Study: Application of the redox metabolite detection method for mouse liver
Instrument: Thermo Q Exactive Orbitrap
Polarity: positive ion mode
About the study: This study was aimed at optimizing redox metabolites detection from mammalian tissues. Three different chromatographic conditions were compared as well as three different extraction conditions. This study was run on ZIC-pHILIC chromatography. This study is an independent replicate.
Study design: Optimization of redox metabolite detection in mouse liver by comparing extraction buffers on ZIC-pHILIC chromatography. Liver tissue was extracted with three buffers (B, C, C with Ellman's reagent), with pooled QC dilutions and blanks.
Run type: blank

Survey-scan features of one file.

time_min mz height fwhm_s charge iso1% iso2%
2.10 213.232 2.2e4 12 - - -
2.13 860.768 2.5e4 26 - - -
2.18 236.113 2.2e4 41 - - -
2.20 111.092 2.6e4 15 - - -
2.20 767.693 2.5e4 23 - - -
2.20 417.238 2.0e4 11 - - -
2.20 294.263 1.9e4 18 - - -
2.23 346.310 2.4e4 50 - - -
2.23 638.570 2.3e4 9 - - -
2.25 769.709 2.3e4 8 - - -
2.28 713.646 2.5e4 27 - - -
2.28 234.149 2.4e4 35 - - -
2.28 235.154 2.3e4 33 - - -
2.28 361.234 2.2e4 14 - - -
2.28 355.224 1.8e4 11 - - -
2.30 371.162 2.4e4 17 - - -
2.30 470.420 2.3e4 12 - - -
2.30 239.128 2.0e4 11 - - -
2.33 436.304 2.7e4 53 - - -
2.33 188.129 2.6e4 17 - - -
2.33 126.055 2.5e4 54 - - -
2.33 122.096 2.4e4 30 - - -
2.33 136.076 2.4e4 15 - - -
2.33 304.205 2.0e4 21 - - -
2.35 425.364 2.7e4 78 - - -
2.35 279.180 2.5e4 35 - - -
2.35 249.206 2.3e4 12 - - -
2.35 140.107 2.1e4 17 - - -
2.35 329.159 2.1e4 36 - - -
2.35 313.176 1.8e4 8 - - -
2.38 128.071 2.6e4 26 - - -
2.38 372.319 2.5e4 83 - - -
2.38 540.447 2.4e4 20 - - -
2.38 360.977 2.4e4 32 - - -
2.38 178.131 2.3e4 21 - - -
2.40 159.138 1.9e4 33 - - -
2.43 118.065 2.5e4 23 - - -
2.43 185.154 2.4e4 17 - - -
2.43 388.342 2.4e4 26 - - -
2.43 229.199 2.4e4 18 - - -
